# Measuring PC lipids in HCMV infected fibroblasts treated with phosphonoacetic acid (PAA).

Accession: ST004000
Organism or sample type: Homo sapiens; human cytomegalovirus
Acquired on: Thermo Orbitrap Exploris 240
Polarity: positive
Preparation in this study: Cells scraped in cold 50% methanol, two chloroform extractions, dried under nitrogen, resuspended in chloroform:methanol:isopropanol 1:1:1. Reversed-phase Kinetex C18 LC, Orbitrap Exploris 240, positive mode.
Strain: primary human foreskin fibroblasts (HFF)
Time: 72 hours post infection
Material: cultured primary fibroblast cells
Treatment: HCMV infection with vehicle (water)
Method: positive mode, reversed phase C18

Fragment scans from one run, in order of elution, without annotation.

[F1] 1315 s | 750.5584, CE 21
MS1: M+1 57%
{"peak_mz": [88.1120,750.5582], "rel": [999,530]}

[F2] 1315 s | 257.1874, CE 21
{"peak_mz": [67.0117,164.0133,171.9309,177.2310,195.0126,257.1876], "rel": [10,10,13,12,23,999]}

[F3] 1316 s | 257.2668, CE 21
{"peak_mz": [136.0437,195.0132,196.0055,257.2669], "rel": [15,30,29,999]}

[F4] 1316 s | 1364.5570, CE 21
{"peak_mz": [197.0177,422.7444,584.0009,628.6382,892.9286,950.1320,1073.0890], "rel": [830,790,999,838,870,789,868]}

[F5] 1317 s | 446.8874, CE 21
{"peak_mz": [94.1182,103.0393,129.1142,169.9654,174.9384,350.9993,362.9309], "rel": [715,704,637,800,999,624,753]}

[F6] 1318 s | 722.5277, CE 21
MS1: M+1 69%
{"peak_mz": [191.2019,204.2554,245.2068,367.2502,389.9344,497.1700,528.2830,539.4627,551.3267,607.3918,663.4540,722.5275], "rel": [80,87,80,78,75,95,89,86,233,239,456,999]}

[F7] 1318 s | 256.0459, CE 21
{"peak_mz": [125.1073,194.0093,256.0462], "rel": [89,602,999]}

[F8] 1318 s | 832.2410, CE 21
{"peak_mz": [108.1263,272.0969,281.0509,285.0097,299.0611,355.0697,356.0695,422.0063,428.9984,496.7662,567.9414], "rel": [274,291,414,310,380,999,875,345,320,313,270]}

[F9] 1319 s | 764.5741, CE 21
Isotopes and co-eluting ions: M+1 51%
{"peak_mz": [102.1276,764.5739], "rel": [999,336]}

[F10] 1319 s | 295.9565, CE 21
{"peak_mz": [83.0857,90.9767,125.1073,207.1857,295.9568], "rel": [20,309,544,999,121]}

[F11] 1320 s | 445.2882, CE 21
{"peak_mz": [133.0860,139.9359,177.1123,198.8399,221.1390,359.0284,436.7741,437.2753,445.2890], "rel": [510,175,528,157,224,449,878,294,999]}

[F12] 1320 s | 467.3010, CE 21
{"peak_mz": [124.0807,133.0857,157.9820,177.1120,221.1390,318.7918,336.8033,363.7914,408.7876,426.7976,458.7881,459.2935,467.3007], "rel": [51,190,41,107,48,331,90,89,999,337,170,61,537]}

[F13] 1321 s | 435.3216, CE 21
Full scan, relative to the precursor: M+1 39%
{"peak_mz": [54.9432,86.9893,128.8784,151.1337,196.8658,246.2129,248.1047,265.0968,295.0572,305.7875,435.3258], "rel": [493,463,541,468,585,499,476,465,481,447,999]}

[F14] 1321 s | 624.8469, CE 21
{"peak_mz": [75.9524,88.1120,109.0501,149.8306,194.0103,216.9243,239.0947,257.8984,294.9383,295.1032,349.8609,547.4713], "rel": [175,999,177,192,203,400,233,186,226,256,217,198]}

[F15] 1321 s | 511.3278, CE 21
{"peak_mz": [133.0858,158.9641,177.1122,238.9084,249.8856,397.0182,444.3237,502.8151,503.3166,511.3271], "rel": [380,56,119,47,50,53,54,220,135,999]}

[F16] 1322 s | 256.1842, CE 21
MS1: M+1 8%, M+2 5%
{"peak_mz": [120.0032,125.1073,194.0093,256.1841], "rel": [8,8,48,999]}

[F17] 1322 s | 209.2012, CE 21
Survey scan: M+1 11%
{"peak_mz": [149.0232,209.2010], "rel": [19,999]}

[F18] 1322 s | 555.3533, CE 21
{"peak_mz": [133.0859,177.1123,204.0174,323.3964,546.8385,547.3395,555.3536], "rel": [365,151,49,48,177,56,999]}

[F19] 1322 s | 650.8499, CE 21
{"peak_mz": [80.0806,93.0246,141.0281,257.1377,401.2269,405.8434], "rel": [836,911,820,999,852,978]}

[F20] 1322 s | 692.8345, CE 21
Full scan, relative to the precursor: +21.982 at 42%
{"peak_mz": [109.1317,216.9236,488.8752,498.7859,528.3897,535.3434], "rel": [704,999,819,647,646,647]}

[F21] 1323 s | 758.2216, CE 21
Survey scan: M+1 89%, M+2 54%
{"peak_mz": [95.0470,149.0448,221.0843,225.0429,239.0948,281.0346,281.0502,299.0620,341.0188,355.0708,359.0288,415.0372,429.0888,475.8720,503.1080,576.4453,598.2213,758.2203], "rel": [29,97,102,69,71,27,168,235,90,162,182,132,178,29,137,32,29,999]}

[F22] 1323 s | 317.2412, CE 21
{"peak_mz": [102.1278,107.1083,118.1165,138.9135,279.2053,284.2975], "rel": [999,274,289,274,311,322]}

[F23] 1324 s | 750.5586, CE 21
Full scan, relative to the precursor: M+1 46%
{"peak_mz": [88.1120,750.5587], "rel": [999,548]}

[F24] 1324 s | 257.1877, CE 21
{"peak_mz": [53.9465,57.0474,65.9800,99.1376,195.0125,203.0851,203.8381,257.1875], "rel": [12,14,12,11,27,57,14,999]}

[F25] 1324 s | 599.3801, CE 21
{"peak_mz": [133.0858,177.1122,197.2216,199.1254,221.1382,409.9560,590.8677,599.3799], "rel": [270,81,38,49,59,47,80,999]}

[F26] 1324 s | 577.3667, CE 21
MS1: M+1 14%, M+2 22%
{"peak_mz": [133.0859,177.1121,189.8200,199.1257,221.1384,221.9768,310.8947,419.0345,461.2608,540.5873,568.8500,577.3667], "rel": [257,135,35,45,66,37,32,40,33,38,40,999]}

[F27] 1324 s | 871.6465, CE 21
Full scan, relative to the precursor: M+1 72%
{"peak_mz": [95.9511,133.0861,209.2010,314.7185,481.1529,507.2995,515.7091,658.2116], "rel": [123,130,999,151,142,126,123,143]}

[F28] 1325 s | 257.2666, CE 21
{"peak_mz": [108.9661,128.8409,141.0373,194.0095,195.0125,196.0054,228.8384,257.2669], "rel": [16,16,15,30,51,39,17,999]}

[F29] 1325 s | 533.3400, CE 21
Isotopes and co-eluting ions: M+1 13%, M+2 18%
{"peak_mz": [133.0859,145.9393,155.1872,177.1122,189.8694,199.1256,211.9334,221.1385,253.3016,293.0598,333.0301,409.8801,524.8291,525.3301,525.8278,533.3410], "rel": [368,47,46,185,48,102,51,88,43,48,48,47,130,111,59,999]}

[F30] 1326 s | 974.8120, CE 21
{"peak_mz": [158.9638,203.0859,226.9516,426.2447,571.0308,767.3721,944.8229], "rel": [339,999,492,213,215,235,210]}
